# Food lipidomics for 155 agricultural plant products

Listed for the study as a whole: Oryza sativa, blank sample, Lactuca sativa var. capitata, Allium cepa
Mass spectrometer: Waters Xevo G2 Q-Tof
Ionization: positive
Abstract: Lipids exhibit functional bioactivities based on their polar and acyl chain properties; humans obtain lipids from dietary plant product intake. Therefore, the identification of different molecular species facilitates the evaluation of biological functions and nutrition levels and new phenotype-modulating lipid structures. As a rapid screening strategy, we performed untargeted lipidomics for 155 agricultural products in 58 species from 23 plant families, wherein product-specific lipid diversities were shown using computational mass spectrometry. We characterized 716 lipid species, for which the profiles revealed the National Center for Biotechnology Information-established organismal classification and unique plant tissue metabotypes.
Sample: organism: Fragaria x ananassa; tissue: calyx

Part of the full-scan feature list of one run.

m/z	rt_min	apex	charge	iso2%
710.451	4.69	4.9e2	-	-
784.677	4.70	1.4e3	-	-
887.575	4.70	1.3e3	-	-
965.721	4.70	4.6e2	-	-
785.663	4.71	1.3e3	-	-
875.526	4.71	9.3e2	-	-
711.481	4.71	5.9e2	-	-
964.696	4.71	5.6e2	-	-
966.594	4.71	4.1e2	-	-
425.380	4.71	3.7e2	-	-
601.521	4.71	3.2e2	-	-
750.614	4.72	1.2e3	-	-
906.528	4.72	1.2e3	-	-
451.453	4.72	6.5e2	-	-
713.495	4.72	5.7e2	-	-
775.606	4.74	1.7e3	-	-
885.556	4.74	1.3e3	-	-
407.387	4.74	1.2e3	-	-
887.563	4.74	1.1e3	-	-
453.422	4.74	6.2e2	-	-
626.561	4.74	5.9e2	-	-
814.658	4.74	4.8e2	-	-
568.430	4.74	4.8e2	-	-
715.517	4.74	4.8e2	-	-
765.622	4.74	3.8e2	-	-
885.547	4.75	1.7e3	-	-
906.503	4.75	1.6e3	-	-
423.375	4.75	5.8e2	-	-
912.528	4.75	5.5e2	-	-
433.475	4.77	1.9e3	-	-
716.526	4.77	1.0e3	-	-
840.623	4.77	9.3e2	-	-
190.956	4.77	6.4e2	-	-
467.441	4.77	5.0e2	-	-
671.471	4.77	4.0e2	-	-
627.541	4.80	1.2e3	-	-
637.560	4.80	1.1e3	-	-
449.468	4.80	1.0e3	-	-
716.516	4.80	7.3e2	-	-
188.956	4.80	6.8e2	-	-
649.549	4.82	1.8e3	-	-
762.603	4.82	9.6e2	-	-
655.609	4.82	9.1e2	-	-
839.653	4.82	8.2e2	-	-
149.931	4.82	8.1e2	-	-
676.584	4.82	7.2e2	-	-
690.504	4.85	1.1e3	-	-
815.651	4.85	6.1e2	-	-
445.361	4.85	5.6e2	-	-
648.555	4.85	4.8e2	-	-
783.555	4.85	4.2e2	-	-
808.569	4.85	4.0e2	-	-
801.625	4.88	1.7e3	-	-
391.283	4.88	1.2e3	-	-
585.505	4.88	6.7e2	-	-
653.592	4.88	4.9e2	-	-
765.603	4.88	4.6e2	-	-
747.554	4.88	3.6e2	-	-
611.185	4.91	1.5e3	-	-
763.599	4.91	1.0e3	-	-
714.508	4.91	9.6e2	-	-
781.556	4.91	9.1e2	-	-
689.488	4.91	8.0e2	-	-
147.933	4.91	7.1e2	-	-
392.290	4.91	6.6e2	-	-
570.436	4.91	6.0e2	-	-
730.580	4.91	5.2e2	-	-
481.491	4.92	1.2e3	-	-
271.239	4.92	7.9e2	-	-
750.616	4.92	7.4e2	-	-
890.516	4.94	9.3e2	-	-
121.067	4.94	4.8e2	-	-
896.674	4.94	4.5e2	-	-
468.440	4.95	1.1e3	-	-
802.648	4.95	9.5e2	-	-
748.610	4.95	7.1e2	-	-
770.557	4.95	6.4e2	-	-
547.443	4.95	6.1e2	-	-
641.547	4.95	5.7e2	-	-
830.658	4.95	4.0e2	-	-
468.446	4.96	9.3e2	-	-
499.531	4.96	3.7e2	-	-
641.593	4.96	3.5e2	-	-
599.494	4.96	3.5e2	-	-
641.516	4.97	7.7e2	-	-
188.961	4.97	5.7e2	-	-
909.503	4.98	8.7e2	-	-
477.500	4.98	7.8e2	-	-
147.930	4.98	6.5e2	-	-
844.692	4.98	3.8e2	-	-
529.441	4.98	3.7e2	-	-
998.716	4.99	1.7e3	1	-
1015.748	4.99	5.9e2	1	-
183.144	4.99	3.3e2	-	-
535.472	5.00	1.7e3	-	-
702.587	5.00	9.7e2	-	-
465.480	5.00	8.9e2	-	-
684.544	5.00	7.1e2	-	-
728.598	5.00	6.0e2	-	-
802.623	5.00	4.6e2	-	-
597.489	5.00	4.2e2	-	-
392.284	5.00	3.9e2	-	-
540.567	5.00	3.8e2	-	-
421.408	5.00	3.8e2	-	-
452.418	5.01	1.3e3	-	-
705.520	5.01	7.7e2	-	-
771.597	5.01	7.0e2	-	-
783.565	5.01	6.6e2	-	-
550.489	5.01	3.7e2	-	-
771.634	5.01	3.7e2	-	-
129.100	5.01	3.5e2	-	-
813.623	5.02	1.9e3	-	-
780.546	5.02	1.7e3	-	-
498.526	5.02	8.5e2	-	-
190.958	5.02	7.1e2	-	-
480.514	5.02	6.6e2	-	-
695.470	5.02	4.6e2	-	-
729.609	5.02	4.2e2	-	-
666.544	5.02	4.2e2	-	-
529.458	5.02	3.4e2	-	-
595.468	5.02	3.4e2	-	-
423.359	5.03	9.9e2	1	-
728.614	5.03	5.5e2	-	-
741.602	5.05	1.7e3	-	-
423.366	5.05	1.1e3	1	-
853.672	5.05	1.0e3	-	-
712.505	5.05	5.3e2	-	-
711.468	5.05	5.1e2	-	-
780.557	5.07	1.7e3	1	-
683.546	5.07	1.5e3	-	-
594.515	5.07	1.1e3	-	-
716.525	5.07	9.3e2	-	-
709.514	5.07	8.9e2	-	-
810.582	5.07	8.7e2	-	-
551.431	5.07	7.1e2	-	-
684.562	5.07	6.6e2	-	-
743.629	5.07	6.4e2	-	-
827.675	5.07	5.8e2	-	-
761.558	5.07	5.3e2	-	-
573.484	5.07	4.9e2	-	-
263.239	5.07	4.8e2	-	-
569.429	5.07	4.7e2	-	-
812.630	5.10	1.6e3	-	-
759.525	5.10	8.5e2	-	-
631.473	5.10	4.5e2	-	-
761.582	5.10	4.5e2	-	-
763.578	5.10	4.0e2	-	-
794.560	5.10	3.6e2	-	-
906.587	5.10	3.2e2	-	-
756.560	5.12	1.4e3	-	-
638.563	5.12	1.4e3	-	-
925.527	5.12	1.3e3	1	-
816.666	5.12	1.1e3	-	-
169.133	5.12	6.7e2	-	-
782.641	5.12	5.7e2	-	-
761.598	5.12	4.7e2	-	-
151.120	5.12	4.1e2	-	-
170.123	5.12	3.5e2	-	-
638.575	5.12	1.3e3	-	-
749.614	5.12	1.0e3	-	-
637.584	5.12	8.4e2	-	-
826.655	5.14	1.4e3	-	-
479.489	5.14	7.9e2	-	-
535.464	5.14	6.5e2	-	-
748.600	5.14	5.5e2	-	-
747.588	5.14	4.3e2	-	-
664.572	5.14	3.6e2	-	-
427.376	5.14	3.6e2	-	-
728.602	5.14	3.3e2	-	-
391.284	5.16	1.0e3	-	-
783.581	5.16	7.4e2	-	-
554.444	5.16	7.2e2	-	-
800.611	5.16	5.9e2	-	-
695.459	5.16	4.8e2	-	-
691.511	5.16	4.7e2	-	-
688.483	5.16	1.3e3	-	-
944.612	5.16	1.1e3	-	-
714.605	5.16	6.0e2	-	-
183.150	5.16	5.7e2	-	-
171.149	5.16	3.8e2	-	-
712.479	5.17	8.4e2	-	-
886.439	5.17	6.8e2	-	-
717.530	5.17	3.3e2	-	-
1214.835	5.19	1.6e3	-	-
938.698	5.19	1.5e3	-	-
1549.142	5.19	1.1e3	-	-
974.730	5.19	5.2e2	-	-
711.481	5.19	4.4e2	-	-
147.933	5.21	7.3e2	-	-
461.509	5.23	9.3e2	-	-
758.544	5.23	6.9e2	-	-
1066.762	5.23	5.1e2	-	-
1001.435	5.23	3.7e2	-	-
894.703	5.25	1.0e3	-	-
799.610	5.27	1.7e3	-	-
571.448	5.27	1.7e3	-	-
683.637	5.27	1.5e3	-	-
498.491	5.27	8.4e2	-	-
493.531	5.27	5.5e2	-	-
925.533	5.27	5.4e2	-	-
689.495	5.27	4.2e2	-	-
704.615	5.30	9.4e2	-	-
952.536	5.30	4.0e2	-	-
481.460	5.33	1.0e3	1	-
625.558	5.33	8.1e2	-	-
601.520	5.33	5.8e2	-	-
635.596	5.33	5.5e2	-	-
760.575	5.33	5.0e2	-	-
698.611	5.33	4.2e2	-	-
711.470	5.33	3.7e2	-	-
953.572	5.37	1.2e3	-	-
269.225	5.37	4.5e2	-	-
773.619	5.37	3.6e2	-	-
543.493	5.40	9.3e2	-	-
493.498	5.40	7.5e2	-	-
774.635	5.40	6.9e2	-	-
481.467	5.40	4.3e2	-	-
525.487	5.42	1.3e3	-	-
798.650	5.42	1.1e3	-	-
786.567	5.42	8.4e2	-	-
188.957	5.42	7.5e2	-	-
149.022	5.42	7.0e2	-	-
771.644	5.42	6.8e2	-	-
465.424	5.42	5.9e2	-	-
149.929	5.42	5.8e2	-	-
743.617	5.42	4.4e2	-	-
748.608	5.45	1.7e3	-	-
828.680	5.45	1.7e3	-	-
769.638	5.45	1.3e3	-	-
825.679	5.45	1.2e3	-	-
612.553	5.45	1.0e3	-	-
407.369	5.45	9.2e2	-	-
747.608	5.45	7.2e2	-	-
873.564	5.45	6.7e2	-	-
191.100	5.45	4.8e2	-	-
693.582	5.45	3.3e2	-	-
468.477	5.47	1.8e3	-	-
534.485	5.47	1.8e3	-	-
191.105	5.47	1.5e3	-	-
391.281	5.47	1.3e3	-	-
473.432	5.47	9.7e2	-	-
789.614	5.47	8.0e2	1	-
495.482	5.47	6.1e2	-	-
409.385	5.47	4.7e2	-	-
408.364	5.47	3.9e2	-	-
460.368	5.47	3.3e2	-	-
578.514	5.49	1.7e3	1	-
730.616	5.49	1.7e3	-	-
756.548	5.49	1.3e3	-	-
785.591	5.49	8.3e2	-	-
492.512	5.49	8.2e2	-	-
841.690	5.49	6.3e2	-	-
545.511	5.49	5.5e2	-	-
757.574	5.49	5.0e2	-	-
1070.771	5.49	4.5e2	-	-
171.145	5.49	4.2e2	-	-
491.516	5.51	1.2e3	-	-
696.649	5.51	1.2e3	-	-
646.562	5.51	1.2e3	-	-
733.553	5.51	1.1e3	-	-
473.508	5.51	8.4e2	-	-
597.459	5.51	5.5e2	-	-
646.578	5.52	8.8e2	-	-
757.564	5.52	7.3e2	-	-
712.482	5.52	7.1e2	-	-
171.149	5.52	6.7e2	-	-
190.953	5.52	5.5e2	-	-
799.639	5.52	5.3e2	-	-
788.622	5.52	5.3e2	-	-
627.539	5.52	4.3e2	-	-
900.733	5.52	3.7e2	-	-
125.106	5.52	3.4e2	-	-
757.636	5.52	3.3e2	-	-
628.538	5.54	9.0e2	-	-
686.585	5.54	3.8e2	-	-
903.557	5.55	1.2e3	-	-
801.603	5.55	1.0e3	-	-
816.649	5.55	1.0e3	-	-
778.534	5.55	9.4e2	-	-
852.676	5.55	6.2e2	-	-
169.136	5.55	4.0e2	-	-
450.442	5.55	3.6e2	-	-
425.366	5.57	4.8e2	-	-
929.743	5.57	4.0e2	-	-
718.559	5.57	3.9e2	-	-
603.528	5.59	1.3e3	-	-
497.483	5.59	1.1e3	-	-
866.693	5.59	1.0e3	-	-
922.720	5.59	8.6e2	-	-
915.518	5.59	8.5e2	-	-
790.655	5.59	4.0e2	1	-
760.571	5.59	3.4e2	-	-
800.640	5.60	1.9e3	-	-
423.364	5.60	1.4e3	-	-
147.930	5.60	9.2e2	-	-
908.527	5.60	7.5e2	-	-
169.132	5.60	6.4e2	-	-
551.421	5.61	2.0e3	-	-
619.609	5.61	1.4e3	-	-
858.706	5.61	8.0e2	-	-
648.578	5.61	7.7e2	-	-
758.548	5.61	7.4e2	-	-
873.588	5.61	6.3e2	-	-
427.377	5.61	4.6e2	-	-
551.426	5.64	1.6e3	-	-
906.705	5.64	1.5e3	-	-
395.370	5.64	1.4e3	-	-
538.515	5.64	6.4e2	-	-
772.598	5.64	5.0e2	-	-
690.508	5.64	4.8e2	-	-
423.272	5.65	1.3e3	-	-
778.551	5.65	7.9e2	-	-
1002.754	5.65	6.8e2	1	-
625.567	5.65	5.1e2	-	-
425.285	5.65	4.7e2	-	-
896.758	5.65	4.6e2	-	-
670.638	5.65	4.6e2	-	-
907.727	5.66	1.2e3	-	-
868.705	5.66	9.3e2	-	-
688.490	5.66	8.7e2	-	-
816.666	5.66	6.5e2	-	-
819.640	5.66	6.5e2	-	-
785.573	5.66	5.6e2	-	-
943.549	5.66	5.3e2	-	-
498.477	5.66	4.1e2	-	-
1192.833	5.68	6.9e2	-	-
782.573	5.68	6.5e2	-	-
507.524	5.68	6.2e2	-	-
897.734	5.68	6.1e2	-	-
945.548	5.68	4.9e2	-	-
855.522	5.68	4.7e2	-	-
712.491	5.70	7.5e2	-	-
423.455	5.70	6.3e2	-	-
996.788	5.70	5.3e2	-	-
711.483	5.70	4.2e2	-	-
171.151	5.70	3.4e2	-	-
733.636	5.72	1.3e3	-	-
605.556	5.72	7.6e2	-	-
674.584	5.72	5.9e2	-	-
714.501	5.72	5.3e2	-	-
979.739	5.72	3.3e2	-	-
554.440	5.73	1.1e3	-	-
1054.792	5.73	1.0e3	-	-
758.567	5.73	9.7e2	-	-
710.672	5.73	6.2e2	-	-
149.025	5.74	4.8e2	-	-
535.424	5.74	4.8e2	-	-
568.534	5.74	4.4e2	-	-
698.610	5.74	3.3e2	-	-
664.578	5.75	1.7e3	-	-
784.582	5.75	1.4e3	-	-
523.497	5.75	6.4e2	-	-
269.230	5.75	4.8e2	-	-
872.581	5.76	1.7e3	-	-
732.650	5.76	1.6e3	1	27
873.573	5.76	1.0e3	-	-
827.629	5.76	9.8e2	-	-
710.647	5.76	7.3e2	-	-
398.438	5.76	6.4e2	-	-
997.782	5.76	5.6e2	-	-
774.645	5.76	4.8e2	-	-
1057.726	5.76	4.7e2	-	-
612.547	5.76	3.6e2	-	-
681.643	5.76	1.3e3	-	-
427.371	5.76	6.4e2	-	-
773.682	5.76	5.0e2	-	-
705.621	5.76	4.2e2	-	-
781.562	5.76	4.2e2	-	-
895.700	5.76	3.8e2	-	-
716.498	5.76	3.6e2	-	-
607.551	5.76	3.4e2	-	-
786.605	5.77	1.1e3	-	-
756.547	5.77	1.1e3	-	-
780.544	5.77	9.4e2	-	-
568.426	5.77	8.3e2	-	-
587.525	5.77	8.2e2	-	-
425.380	5.77	7.6e2	-	-
1028.775	5.77	7.1e2	-	-
477.463	5.77	6.2e2	-	-
943.757	5.77	5.1e2	1	-
783.646	5.77	4.3e2	-	-
759.570	5.77	3.8e2	-	-
665.590	5.77	1.3e3	-	-
785.594	5.77	9.3e2	-	-
540.521	5.77	6.7e2	-	-
996.805	5.77	6.6e2	-	-
169.135	5.77	6.1e2	-	-
627.575	5.77	6.0e2	-	-
301.219	5.77	3.8e2	-	-
533.508	5.77	3.6e2	-	-
826.628	5.77	1.8e3	-	-
539.503	5.77	1.6e3	1	-
778.534	5.77	8.5e2	-	-
892.520	5.77	8.1e2	-	-
978.757	5.77	7.5e2	-	-
761.570	5.77	7.2e2	-	-
770.622	5.77	6.9e2	-	-
747.613	5.77	6.1e2	-	-
801.672	5.77	6.0e2	1	-
690.498	5.77	5.6e2	-	-
